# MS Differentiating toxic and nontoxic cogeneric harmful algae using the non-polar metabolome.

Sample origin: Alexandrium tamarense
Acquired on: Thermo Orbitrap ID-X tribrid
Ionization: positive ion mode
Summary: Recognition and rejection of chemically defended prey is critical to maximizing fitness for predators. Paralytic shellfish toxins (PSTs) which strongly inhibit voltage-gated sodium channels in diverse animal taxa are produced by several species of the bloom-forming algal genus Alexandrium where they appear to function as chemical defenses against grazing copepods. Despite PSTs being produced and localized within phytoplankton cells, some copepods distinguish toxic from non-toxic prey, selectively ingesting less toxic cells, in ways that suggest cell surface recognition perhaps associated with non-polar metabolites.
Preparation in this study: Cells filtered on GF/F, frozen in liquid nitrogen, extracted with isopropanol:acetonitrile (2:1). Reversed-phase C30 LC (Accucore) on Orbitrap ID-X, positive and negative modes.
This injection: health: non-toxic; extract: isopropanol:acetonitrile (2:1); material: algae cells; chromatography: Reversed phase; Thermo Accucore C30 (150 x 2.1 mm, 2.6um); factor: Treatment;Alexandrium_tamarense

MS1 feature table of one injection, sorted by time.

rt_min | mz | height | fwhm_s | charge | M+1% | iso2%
5.45 | 1040.669 | 3.5e5 | 6 | 1 | 75 | -
5.46 | 923.554 | 1.7e6 | 4 | 1 | 72 | -
5.46 | 1330.018 | 1.0e6 | 4 | 1 | 95 | 52
5.46 | 667.530 | 4.5e5 | 5 | 1 | 57 | -
5.46 | 1056.627 | 3.6e5 | 6 | 1 | 61 | 30
5.47 | 452.483 | 5.2e5 | 7 | 1 | 40 | -
5.47 | 339.289 | 4.7e5 | 6 | - | - | -
5.47 | 712.588 | 2.6e6 | 5 | 1 | 51 | 10
5.47 | 923.517 | 7.6e5 | 6 | - | - | -
5.47 | 1024.674 | 5.4e5 | 3 | 1 | 44 | -
5.47 | 945.535 | 4.9e5 | 4 | 1 | 78 | -
5.48 | 994.627 | 4.3e5 | 3 | 1 | 65 | -
5.49 | 719.630 | 1.5e6 | 5 | 1 | 49 | -
5.49 | 886.677 | 3.7e5 | 4 | 1 | 63 | -
5.49 | 705.486 | 3.4e5 | 4 | 1 | 31 | -
5.50 | 889.511 | 7.4e5 | 4 | 1 | 62 | 14
5.50 | 956.755 | 3.4e5 | 5 | 1 | 82 | -
5.51 | 838.634 | 2.7e6 | 4 | 1 | 55 | 17
5.51 | 815.559 | 2.6e6 | 5 | 1 | 63 | 19
5.52 | 638.514 | 1.8e6 | 4 | 1 | 44 | 9
5.52 | 492.405 | 9.3e5 | 10 | 1 | 35 | -
5.53 | 615.438 | 2.2e6 | 5 | 1 | 41 | 8
5.53 | 478.389 | 1.9e6 | 10 | 1 | 33 | 6
5.53 | 416.373 | 5.3e5 | 12 | 1 | 25 | -
5.53 | 437.345 | 4.5e5 | 10 | - | - | -
5.54 | 764.574 | 3.4e5 | 13 | - | - | -
5.56 | 750.559 | 4.0e5 | 18 | 1 | 56 | -
5.58 | 733.609 | 4.1e5 | 6 | 1 | 44 | 19
5.58 | 393.298 | 3.3e5 | 10 | - | - | -
5.59 | 864.714 | 5.3e5 | 4 | 1 | 57 | 17
5.59 | 436.342 | 1.5e6 | 11 | - | - | -
5.59 | 413.266 | 9.4e5 | 8 | 1 | 25 | 4
5.59 | 924.556 | 4.1e5 | 7 | - | - | -
5.60 | 1010.658 | 3.6e5 | 4 | 1 | 72 | 23
5.61 | 563.465 | 2.3e6 | 3 | 1 | 37 | 5
5.61 | 1103.940 | 1.9e6 | 3 | 1 | 70 | 27
5.61 | 528.499 | 3.8e5 | 4 | 1 | 28 | -
5.63 | 569.617 | 1.7e6 | 3 | - | - | -
5.63 | 892.535 | 8.3e5 | 6 | 1 | 58 | 21
5.63 | 558.509 | 8.1e5 | 4 | 1 | 34 | -
5.64 | 1471.155 | 5.9e5 | 3 | 1 | 119 | 63
5.65 | 1129.955 | 7.5e5 | 4 | 1 | 85 | 32
5.65 | 871.786 | 3.5e5 | 8 | - | - | -
5.66 | 1497.170 | 8.2e5 | 4 | 1 | 97 | 45
5.66 | 1816.387 | 7.2e5 | 4 | 1 | 126 | 85
5.66 | 931.181 | 5.1e5 | 4 | - | - | -
5.66 | 906.682 | 3.2e5 | 7 | 1 | 86 | -
5.66 | 946.653 | 3.1e5 | 3 | 1 | 69 | -
5.67 | 998.667 | 1.0e6 | 5 | 1 | 85 | -
5.67 | 173.448 | 5.9e5 | 4 | - | - | -
5.67 | 1326.866 | 4.9e5 | 4 | 1 | 68 | -
5.67 | 926.535 | 3.3e5 | 5 | 1 | 41 | -
5.67 | 900.960 | 3.3e5 | 4 | - | - | -
5.67 | 916.536 | 3.2e5 | 4 | - | - | -
5.68 | 584.525 | 2.9e6 | 4 | 1 | 37 | 6
5.68 | 583.633 | 1.7e6 | 4 | - | - | -
5.68 | 695.570 | 5.7e5 | 4 | - | - | -
5.68 | 549.488 | 5.1e5 | 5 | 1 | 56 | -
5.68 | 1042.792 | 4.5e5 | 3 | 1 | 63 | -
5.68 | 1226.835 | 3.3e5 | 4 | 1 | 87 | -
5.68 | 1094.729 | 3.2e5 | 5 | 1 | 78 | -
5.69 | 1155.971 | 1.2e6 | 4 | 1 | 91 | 39
5.69 | 832.606 | 9.7e5 | 4 | 1 | 55 | -
5.69 | 673.588 | 7.8e5 | 4 | 1 | 59 | -
5.69 | 962.011 | 6.7e5 | 6 | 1 | 54 | -
5.69 | 879.600 | 4.4e5 | 4 | 1 | 60 | -
5.69 | 849.553 | 3.9e5 | 6 | 1 | 44 | -
5.69 | 525.547 | 3.6e5 | 4 | 1 | 32 | -
5.69 | 1069.982 | 3.0e5 | 5 | 1 | 98 | -
5.70 | 589.480 | 1.9e6 | 5 | 1 | 48 | 10
5.70 | 926.571 | 7.2e5 | 7 | 1 | 41 | 17
5.70 | 503.491 | 6.7e5 | 7 | 1 | 39 | -
5.70 | 554.598 | 4.0e5 | 5 | 1 | 44 | -
5.71 | 507.525 | 2.0e6 | 4 | 1 | 38 | -
5.71 | 526.567 | 1.1e6 | 7 | 1 | 35 | -
5.71 | 634.541 | 9.5e5 | 6 | 1 | 42 | -
5.71 | 738.603 | 7.7e5 | 4 | 1 | 55 | 23
5.71 | 925.568 | 5.0e5 | 5 | - | - | -
5.71 | 718.646 | 4.4e5 | 4 | 1 | 44 | -
5.71 | 1295.923 | 3.4e5 | 4 | 1 | 59 | -
5.71 | 715.527 | 1.7e6 | 4 | 1 | 53 | 15
5.71 | 594.630 | 9.4e5 | 4 | 1 | 39 | -
5.71 | 665.533 | 7.5e5 | 3 | 1 | 35 | -
5.71 | 608.645 | 7.0e5 | 3 | 1 | 53 | -
5.71 | 921.537 | 5.6e5 | 4 | 1 | 67 | -
5.71 | 639.496 | 4.6e5 | 4 | 1 | 46 | -
5.71 | 1331.021 | 3.1e5 | 3 | - | - | -
5.72 | 665.512 | 9.7e5 | 3 | 1 | 45 | -
5.72 | 1847.238 | 7.0e5 | 3 | 1 | 121 | -
5.72 | 660.577 | 5.9e5 | 6 | 1 | 34 | -
5.72 | 688.588 | 4.1e5 | 4 | 1 | 38 | -
5.73 | 755.591 | 1.4e6 | 3 | 1 | 44 | 12
5.73 | 936.622 | 1.4e6 | 4 | 1 | 70 | 18
5.73 | 1420.050 | 1.3e6 | 3 | 1 | 83 | 51
5.73 | 778.667 | 9.1e5 | 4 | 1 | 59 | -
5.73 | 950.637 | 8.7e5 | 4 | 1 | 61 | 20
5.73 | 1058.802 | 8.3e5 | 4 | 1 | 61 | 17
5.73 | 988.724 | 7.3e5 | 4 | 1 | 70 | 28
5.73 | 820.714 | 6.6e5 | 4 | 1 | 62 | 25
5.73 | 1072.817 | 5.0e5 | 4 | 1 | 73 | -
5.73 | 1016.755 | 3.9e5 | 4 | 1 | 68 | 40
5.73 | 1507.155 | 3.6e5 | 3 | 1 | 105 | 78
5.74 | 733.609 | 2.0e6 | 5 | 1 | 57 | 12
5.75 | 766.577 | 1.3e6 | 7 | 1 | 64 | 17
5.75 | 1043.670 | 5.6e5 | 6 | - | - | -
5.76 | 1900.071 | 6.5e5 | 4 | 1 | 135 | -
5.76 | 1012.637 | 5.2e5 | 7 | - | - | -
5.76 | 834.730 | 4.5e5 | 4 | 1 | 61 | -
5.76 | 1923.147 | 3.3e5 | 3 | 1 | 125 | 85
5.76 | 629.225 | 3.1e5 | 4 | 1 | 41 | -
5.77 | 1846.062 | 5.8e5 | 3 | 1 | 121 | 97
5.77 | 1965.194 | 5.0e5 | 4 | 1 | 168 | -
5.77 | 1979.209 | 3.4e5 | 3 | 1 | 146 | 109
5.77 | 964.531 | 3.2e5 | 6 | - | - | -
5.77 | 584.561 | 3.1e5 | 6 | 1 | 38 | -
5.78 | 1054.684 | 4.7e5 | 6 | 1 | 69 | 26
5.79 | 1029.518 | 5.3e5 | 7 | 1 | 52 | 23
5.79 | 686.572 | 3.4e5 | 4 | 1 | 45 | -
5.80 | 1038.739 | 1.4e6 | 4 | 1 | 70 | 27
5.80 | 820.688 | 5.1e5 | 4 | 1 | 40 | -
5.81 | 1108.818 | 1.3e6 | 5 | 1 | 80 | 34
5.81 | 1122.833 | 8.7e5 | 4 | 1 | 100 | 29
5.81 | 1066.771 | 8.2e5 | 4 | 1 | 72 | 22
5.82 | 548.540 | 9.1e5 | 4 | 1 | 41 | 10
5.82 | 653.656 | 4.1e5 | 4 | 1 | 51 | -
5.82 | 812.619 | 3.7e5 | 4 | 1 | 51 | -
5.82 | 806.591 | 5.1e5 | 6 | 1 | 53 | 18
5.83 | 588.533 | 7.1e5 | 5 | 1 | 48 | 8
5.84 | 644.561 | 3.8e5 | 6 | 1 | 50 | -
5.84 | 763.759 | 3.6e5 | 7 | 1 | 53 | -
5.85 | 610.577 | 5.3e5 | 6 | 1 | 45 | 10
5.86 | 984.606 | 1.2e6 | 4 | 1 | 81 | 21
5.86 | 568.530 | 9.0e5 | 5 | 1 | 42 | 7
5.86 | 540.499 | 3.3e5 | 7 | 1 | 38 | -
5.87 | 615.496 | 1.5e6 | 4 | 1 | 41 | 10
5.87 | 523.472 | 5.3e5 | 6 | 1 | 42 | 8
5.87 | 545.454 | 3.8e5 | 6 | 1 | 31 | -
5.88 | 610.541 | 2.9e6 | 5 | 1 | 43 | 8
5.89 | 507.525 | 4.9e5 | 6 | 1 | 31 | 11
5.90 | 974.539 | 9.1e5 | 5 | 1 | 76 | 19
5.90 | 594.630 | 3.4e5 | 6 | 1 | 47 | -
5.92 | 648.713 | 3.5e5 | 8 | 1 | 57 | 12
5.96 | 762.603 | 3.1e5 | 6 | 1 | 59 | -
5.97 | 865.511 | 5.0e5 | 5 | 1 | 63 | 17
5.98 | 972.786 | 5.9e5 | 4 | 1 | 72 | -
5.98 | 953.564 | 4.1e5 | 5 | 1 | 73 | 24
5.99 | 958.771 | 1.0e6 | 4 | 1 | 62 | 19
5.99 | 888.693 | 4.7e5 | 4 | 1 | 59 | 17
5.99 | 916.724 | 4.6e5 | 4 | 1 | 71 | 18
6.02 | 917.579 | 4.4e5 | 5 | 1 | 72 | 21
6.04 | 973.566 | 8.0e5 | 4 | 1 | 72 | 20
6.04 | 891.527 | 4.5e5 | 5 | 1 | 67 | 9
6.04 | 1038.689 | 3.8e5 | 5 | 1 | 76 | 22
6.05 | 951.584 | 7.6e5 | 6 | 1 | 77 | 23
6.05 | 1084.839 | 3.5e5 | 4 | 1 | 62 | 23
6.07 | 1008.786 | 1.3e6 | 6 | 1 | 74 | 28
6.07 | 1022.802 | 9.2e5 | 6 | 1 | 64 | 25
6.07 | 393.298 | 4.3e5 | 18 | 1 | 20 | -
6.08 | 938.708 | 6.6e5 | 6 | 1 | 63 | 15
6.08 | 966.739 | 6.1e5 | 6 | 1 | 64 | 23
6.08 | 943.663 | 3.9e5 | 6 | 1 | 62 | 20
6.09 | 980.797 | 3.7e5 | 4 | 1 | 74 | 24
6.09 | 1166.754 | 3.3e5 | 5 | 1 | 72 | 29
6.13 | 651.532 | 5.6e5 | 4 | 1 | 48 | 11
6.13 | 674.608 | 4.5e5 | 5 | 1 | 49 | -
6.14 | 590.548 | 2.3e6 | 4 | 1 | 41 | 7
6.14 | 655.671 | 9.4e5 | 4 | 1 | 43 | 9
6.14 | 646.577 | 7.3e5 | 6 | 1 | 49 | 11
6.14 | 669.687 | 5.8e5 | 4 | 1 | 42 | 10
6.14 | 613.624 | 4.5e5 | 4 | 1 | 43 | -
6.15 | 709.586 | 4.4e5 | 4 | 1 | 48 | 14
6.16 | 774.709 | 3.6e5 | 4 | 1 | 53 | 16
6.16 | 732.662 | 3.2e5 | 4 | 1 | 49 | -
6.17 | 687.604 | 5.7e5 | 5 | 1 | 57 | 15
6.19 | 652.672 | 2.1e6 | 6 | 1 | 42 | 10
6.19 | 666.687 | 2.0e6 | 6 | 1 | 45 | 12
6.19 | 610.625 | 9.2e5 | 6 | - | - | -
6.19 | 891.527 | 7.8e5 | 5 | 1 | 63 | -
6.19 | 820.607 | 5.4e5 | 4 | 1 | 61 | 15
6.19 | 1404.914 | 4.9e5 | 4 | 1 | 78 | 38
6.19 | 1082.715 | 4.5e5 | 4 | 1 | 74 | 38
6.19 | 1040.669 | 3.2e5 | 6 | - | - | -
6.19 | 989.561 | 2.3e6 | 5 | 1 | 70 | 17
6.19 | 907.522 | 1.5e6 | 4 | 1 | 69 | 19
6.19 | 1934.151 | 8.5e5 | 3 | 1 | 157 | -
6.19 | 1432.833 | 3.6e5 | 4 | 1 | 70 | 28
6.19 | 1057.549 | 3.3e5 | 6 | 1 | 86 | 41
6.20 | 1304.882 | 3.3e5 | 4 | - | - | -
6.20 | 636.556 | 3.2e5 | 4 | 1 | 43 | -
6.21 | 594.546 | 4.3e5 | 5 | 1 | 38 | 14
6.21 | 566.514 | 3.9e5 | 4 | 1 | 35 | -
6.21 | 611.628 | 3.8e5 | 6 | - | - | -
6.21 | 636.593 | 3.2e5 | 4 | 1 | 34 | -
6.22 | 882.551 | 5.0e5 | 4 | 1 | 70 | 27
6.22 | 1116.771 | 3.8e5 | 5 | 1 | 91 | 30
6.26 | 837.516 | 5.7e5 | 6 | 1 | 63 | 11
6.27 | 936.771 | 5.4e5 | 4 | 1 | 68 | 23
6.27 | 1060.818 | 3.2e5 | 5 | 1 | 74 | 37
6.31 | 988.556 | 5.5e5 | 4 | - | - | -
6.31 | 965.480 | 2.3e6 | 5 | 1 | 74 | 47
6.31 | 1044.619 | 2.0e6 | 4 | 1 | 75 | 31
6.32 | 942.490 | 6.4e5 | 4 | - | - | -
6.32 | 948.496 | 3.6e5 | 4 | 1 | 53 | -
6.33 | 908.755 | 1.0e6 | 4 | 1 | 43 | 14
6.33 | 691.527 | 7.2e5 | 6 | 1 | 47 | 14
6.33 | 922.771 | 5.3e5 | 4 | 1 | 63 | 19
6.33 | 838.677 | 4.9e5 | 4 | 1 | 68 | 16
6.33 | 998.802 | 3.8e5 | 4 | 1 | 76 | 22
6.33 | 914.708 | 3.5e5 | 5 | 1 | 69 | 20
6.33 | 866.708 | 3.4e5 | 4 | 1 | 60 | -
6.33 | 941.483 | 3.3e5 | 4 | - | - | -
6.34 | 649.517 | 9.3e5 | 4 | 1 | 43 | 8
6.34 | 984.786 | 6.4e5 | 4 | 1 | 63 | 23
6.34 | 672.593 | 5.2e5 | 4 | 1 | 59 | 12
6.34 | 714.603 | 4.5e5 | 6 | 1 | 47 | -
6.35 | 590.551 | 8.1e5 | 4 | 1 | 44 | 9
6.35 | 677.656 | 7.9e5 | 4 | 1 | 44 | 16
6.35 | 635.609 | 7.0e5 | 4 | 1 | 48 | -
6.35 | 691.671 | 4.9e5 | 4 | 1 | 45 | -
6.35 | 480.514 | 4.7e5 | 5 | 1 | 29 | -
6.35 | 900.729 | 3.4e5 | 3 | 1 | 67 | 27
6.36 | 1454.929 | 6.7e5 | 4 | 1 | 97 | 46
6.36 | 1354.897 | 5.0e5 | 4 | 1 | 69 | 35
6.36 | 612.533 | 4.0e5 | 4 | 1 | 44 | -
6.37 | 1554.107 | 6.4e5 | 4 | 1 | 112 | 47
6.39 | 1166.787 | 1.8e6 | 4 | 1 | 76 | 32
6.40 | 906.661 | 1.6e6 | 4 | 1 | 64 | 23
6.40 | 948.708 | 5.1e5 | 4 | 1 | 56 | 17
6.41 | 883.585 | 1.0e6 | 4 | 1 | 59 | 21
6.41 | 892.745 | 7.1e5 | 4 | 1 | 53 | 20
6.41 | 987.448 | 5.5e5 | 3 | 1 | 63 | 83
6.42 | 966.572 | 1.8e6 | 4 | - | - | -
6.42 | 989.561 | 1.2e6 | 4 | 1 | 74 | 22
6.42 | 911.745 | 5.4e5 | 4 | 1 | 70 | -
6.42 | 1070.823 | 5.1e5 | 4 | 1 | 69 | -
6.43 | 1092.738 | 1.2e6 | 3 | 1 | 64 | 22
6.43 | 907.522 | 6.9e5 | 4 | 1 | 70 | 20
6.44 | 832.241 | 2.5e6 | 4 | 1 | 63 | 44
6.44 | 1380.913 | 1.4e6 | 4 | 1 | 85 | 43
6.44 | 413.266 | 1.1e6 | 21 | - | - | -
6.44 | 788.724 | 9.5e5 | 3 | 1 | 56 | 13
6.44 | 1264.933 | 5.2e5 | 3 | 1 | 78 | 46
6.44 | 697.586 | 5.1e5 | 4 | 1 | 53 | 14
6.45 | 701.619 | 2.5e6 | 4 | 1 | 47 | 10
6.45 | 723.601 | 1.9e6 | 4 | 1 | 41 | 11
6.45 | 436.342 | 1.7e6 | 45 | 1 | 26 | -
6.45 | 1280.882 | 1.0e6 | 4 | 1 | 73 | 28
6.45 | 746.677 | 9.2e5 | 4 | 1 | 52 | 14
6.45 | 675.604 | 7.4e5 | 4 | 1 | 46 | -
6.45 | 802.740 | 3.7e5 | 4 | 1 | 61 | -
6.45 | 859.252 | 3.6e5 | 4 | 1 | 65 | -
6.46 | 586.541 | 2.5e6 | 4 | 1 | 41 | 7
6.46 | 551.504 | 7.7e5 | 3 | 1 | 35 | -
6.46 | 1094.754 | 7.0e5 | 4 | 1 | 63 | 26
6.46 | 1155.048 | 5.3e5 | 3 | 1 | 77 | 33
6.46 | 659.484 | 4.8e5 | 5 | 1 | 36 | -
6.46 | 960.787 | 3.9e5 | 4 | 1 | 61 | 27
6.47 | 1066.755 | 1.0e6 | 4 | 1 | 70 | 29
6.47 | 1474.953 | 5.0e5 | 4 | 1 | 94 | 41
6.47 | 890.708 | 4.1e5 | 3 | 1 | 59 | 19
6.47 | 313.274 | 4.0e5 | 5 | 1 | 24 | -
6.48 | 1186.018 | 2.5e6 | 3 | 1 | 85 | 34
6.48 | 1147.908 | 6.6e5 | 4 | 1 | 82 | 24
6.48 | 577.519 | 6.3e5 | 4 | 1 | 36 | -
6.48 | 899.818 | 4.1e5 | 3 | 1 | 50 | -
6.49 | 617.512 | 2.8e6 | 3 | 1 | 47 | 8
6.49 | 554.598 | 5.6e5 | 4 | 1 | 31 | -
6.49 | 531.522 | 3.4e5 | 3 | 1 | 37 | -
6.49 | 877.693 | 3.3e5 | 3 | 1 | 51 | -
6.50 | 743.559 | 1.7e6 | 4 | 1 | 50 | 16
6.50 | 1212.034 | 1.1e6 | 3 | 1 | 61 | 30
6.50 | 849.662 | 9.4e5 | 4 | 1 | 61 | 18
6.50 | 766.635 | 7.3e5 | 4 | 1 | 56 | -
6.50 | 986.802 | 6.0e5 | 3 | - | - | -
6.50 | 1000.818 | 4.7e5 | 4 | - | - | -
6.50 | 685.499 | 3.4e5 | 4 | 1 | 52 | -
6.52 | 535.556 | 1.0e6 | 4 | 1 | 40 | -
6.52 | 636.677 | 7.6e5 | 4 | 1 | 47 | -
6.53 | 693.564 | 5.2e5 | 5 | 1 | 42 | -
6.53 | 715.545 | 3.5e5 | 4 | 1 | 35 | -
6.53 | 1304.881 | 3.4e5 | 4 | 1 | 97 | 35
6.54 | 895.621 | 1.8e6 | 4 | - | - | -
6.54 | 896.625 | 1.6e6 | 3 | 1 | 23 | -
6.54 | 918.698 | 1.1e6 | 4 | 1 | 69 | 24
6.54 | 622.661 | 9.2e5 | 4 | 1 | 46 | -
6.54 | 764.619 | 7.7e5 | 4 | 1 | 54 | 14
6.54 | 688.609 | 6.4e5 | 4 | - | - | -
6.54 | 896.649 | 3.5e5 | 4 | 1 | 57 | -
6.55 | 848.719 | 6.7e5 | 3 | 1 | 50 | -
6.55 | 856.703 | 4.1e5 | 3 | 1 | 48 | -
6.55 | 662.572 | 3.5e5 | 4 | 1 | 48 | -
6.55 | 1144.769 | 3.9e5 | 3 | 1 | 84 | 32
6.55 | 1355.805 | 3.1e5 | 4 | 1 | 73 | 38
6.56 | 1121.726 | 8.3e5 | 4 | 1 | 83 | 29
6.56 | 879.600 | 4.7e5 | 4 | 1 | 72 | -
6.56 | 973.509 | 4.2e5 | 3 | 1 | 61 | 35
6.57 | 885.600 | 3.1e6 | 4 | 1 | 63 | 23
6.57 | 950.723 | 1.6e6 | 3 | 1 | 62 | 20
6.57 | 964.739 | 1.1e6 | 3 | 1 | 68 | -
6.57 | 826.713 | 6.6e5 | 4 | 1 | 50 | 18
6.57 | 898.713 | 6.2e5 | 3 | 1 | 58 | 18
6.57 | 868.645 | 4.1e5 | 4 | 1 | 74 | -
6.57 | 901.575 | 3.0e5 | 4 | 1 | 66 | -
6.58 | 907.656 | 7.5e5 | 3 | 1 | 46 | 16
6.58 | 852.671 | 7.3e5 | 4 | 1 | 67 | 19
6.58 | 892.645 | 5.7e5 | 4 | 1 | 68 | 18
6.58 | 604.566 | 3.3e5 | 4 | 1 | 30 | -
6.59 | 1142.787 | 8.0e5 | 4 | 1 | 90 | -
6.59 | 1016.740 | 6.4e5 | 4 | 1 | 82 | 27
6.59 | 772.274 | 4.7e5 | 3 | 1 | 42 | 36
6.59 | 698.608 | 4.6e5 | 4 | 1 | 55 | -
6.59 | 857.627 | 3.6e5 | 3 | 1 | 56 | -
6.60 | 986.802 | 1.7e6 | 3 | 1 | 70 | 24
6.60 | 944.755 | 5.0e5 | 3 | 1 | 66 | 20
6.60 | 1090.755 | 4.8e5 | 4 | 1 | 68 | -
6.61 | 1000.818 | 1.4e6 | 3 | 1 | 56 | 23
6.61 | 916.724 | 1.3e6 | 4 | 1 | 56 | 23
6.61 | 764.574 | 8.7e5 | 12 | 1 | 42 | -
6.61 | 814.620 | 8.0e5 | 2 | 1 | 57 | 15
6.61 | 921.679 | 4.7e5 | 4 | 1 | 49 | -
6.61 | 414.270 | 3.2e5 | 19 | - | - | -
6.62 | 568.530 | 1.4e6 | 4 | 1 | 34 | 8
6.62 | 748.567 | 1.3e6 | 4 | 1 | 52 | 73
6.62 | 596.561 | 8.7e5 | 4 | 1 | 36 | -
6.62 | 1196.927 | 7.1e5 | 5 | 1 | 72 | 28
6.62 | 458.420 | 5.3e5 | 7 | 1 | 29 | -
6.62 | 393.298 | 3.3e5 | 19 | - | - | -
6.62 | 753.522 | 3.2e5 | 3 | - | - | -
6.63 | 551.504 | 1.3e6 | 4 | 1 | 45 | -
6.63 | 638.608 | 1.2e6 | 4 | 1 | 42 | 11
6.63 | 573.485 | 6.6e5 | 3 | 1 | 40 | -
6.63 | 652.624 | 6.1e5 | 4 | 1 | 49 | -
6.64 | 928.760 | 1.1e6 | 3 | 1 | 72 | -
6.64 | 971.695 | 6.0e5 | 3 | 1 | 72 | 26
6.64 | 493.408 | 4.8e5 | 24 | 1 | 16 | -
6.64 | 1147.909 | 3.3e5 | 3 | 1 | 74 | 33
6.65 | 1050.833 | 2.3e6 | 4 | 1 | 68 | 24
6.65 | 994.771 | 8.0e5 | 3 | 1 | 66 | 32
6.65 | 1062.833 | 3.6e5 | 4 | 1 | 82 | -
6.65 | 804.693 | 3.4e5 | 3 | 1 | 53 | -
6.66 | 1369.821 | 1.2e6 | 4 | 1 | 85 | 37
6.66 | 886.713 | 1.2e6 | 5 | 1 | 60 | -
6.66 | 1386.848 | 1.1e6 | 3 | 1 | 88 | 33
6.66 | 1168.802 | 6.4e5 | 4 | 1 | 73 | 29
6.66 | 992.755 | 6.0e5 | 4 | 1 | 54 | -
6.67 | 1582.138 | 2.1e6 | 3 | 1 | 95 | 56
6.67 | 1250.917 | 2.0e6 | 3 | 1 | 84 | 40
6.67 | 1200.901 | 1.0e6 | 3 | 1 | 75 | 36
6.67 | 1092.771 | 9.4e5 | 4 | 1 | 81 | -
6.67 | 688.609 | 7.9e5 | 4 | 1 | 38 | -
6.67 | 876.672 | 7.2e5 | 6 | - | - | -
6.67 | 1142.953 | 7.1e5 | 3 | 1 | 73 | 31
6.67 | 970.771 | 5.1e5 | 4 | - | - | -
6.67 | 967.616 | 4.7e5 | 3 | 1 | 73 | 24
6.67 | 1054.721 | 3.8e5 | 3 | 1 | 76 | -
6.67 | 854.687 | 3.3e5 | 6 | 1 | 66 | -
6.67 | 878.687 | 1.3e6 | 7 | 1 | 86 | 23
6.67 | 904.703 | 1.2e6 | 4 | 1 | 60 | -
6.67 | 862.713 | 1.2e6 | 3 | 1 | 55 | -
6.67 | 903.563 | 1.1e6 | 3 | 1 | 53 | 15
6.67 | 798.640 | 1.1e6 | 5 | 1 | 64 | 19
6.67 | 1144.802 | 9.9e5 | 3 | 1 | 76 | 40
6.67 | 772.572 | 9.6e5 | 3 | 1 | 52 | -
6.67 | 872.604 | 7.1e5 | 4 | 1 | 60 | -
6.67 | 956.734 | 4.7e5 | 4 | 1 | 67 | -
6.67 | 1098.755 | 4.4e5 | 4 | - | - | -
6.67 | 1164.832 | 3.5e5 | 4 | 1 | 102 | -
6.67 | 911.717 | 3.3e5 | 2 | - | - | -
6.67 | 932.734 | 3.3e5 | 3 | 1 | 50 | -
6.67 | 908.698 | 3.1e5 | 4 | 1 | 69 | -
6.68 | 1099.709 | 2.4e6 | 4 | 1 | 70 | 24
6.68 | 830.630 | 1.7e6 | 3 | 1 | 49 | -
6.68 | 1120.769 | 1.1e6 | 3 | 1 | 61 | 25
6.68 | 1097.751 | 7.8e5 | 4 | 1 | 52 | -
6.68 | 1121.691 | 6.8e5 | 4 | 1 | 72 | 28
6.68 | 971.774 | 5.1e5 | 4 | 1 | 35 | -
6.69 | 910.692 | 2.5e6 | 2 | 1 | 61 | -
6.69 | 934.692 | 1.4e6 | 3 | 1 | 74 | 23
6.69 | 952.739 | 1.2e6 | 3 | - | - | -
6.69 | 887.616 | 1.1e6 | 3 | 1 | 54 | -
6.69 | 966.755 | 8.0e5 | 3 | 1 | 58 | -
6.69 | 911.617 | 5.9e5 | 3 | - | - | -
6.69 | 976.739 | 5.8e5 | 3 | 1 | 79 | -
6.69 | 806.687 | 4.9e5 | 3 | 1 | 72 | -
6.69 | 990.754 | 3.2e5 | 3 | 1 | 74 | -
6.70 | 906.260 | 2.6e6 | 3 | 1 | 58 | 48
6.70 | 894.661 | 9.4e5 | 4 | 1 | 54 | -
6.70 | 814.620 | 7.1e5 | 4 | 1 | 48 | -
6.70 | 856.645 | 5.1e5 | 3 | - | - | -
6.70 | 948.568 | 3.7e5 | 4 | - | - | -
6.70 | 994.722 | 3.1e5 | 2 | - | - | -
6.71 | 909.552 | 5.2e5 | 6 | - | - | -
6.71 | 974.673 | 4.4e5 | 3 | 1 | 94 | -
6.71 | 1308.913 | 3.7e5 | 8 | - | - | -
6.72 | 1138.834 | 9.3e5 | 4 | 1 | 91 | -
6.72 | 1778.359 | 6.8e5 | 5 | - | - | -
6.72 | 910.714 | 6.2e5 | 7 | 1 | 60 | -
6.72 | 1068.771 | 4.8e5 | 4 | 1 | 54 | -
6.72 | 806.630 | 4.5e5 | 3 | - | - | -
6.72 | 964.803 | 3.1e5 | 3 | - | - | -
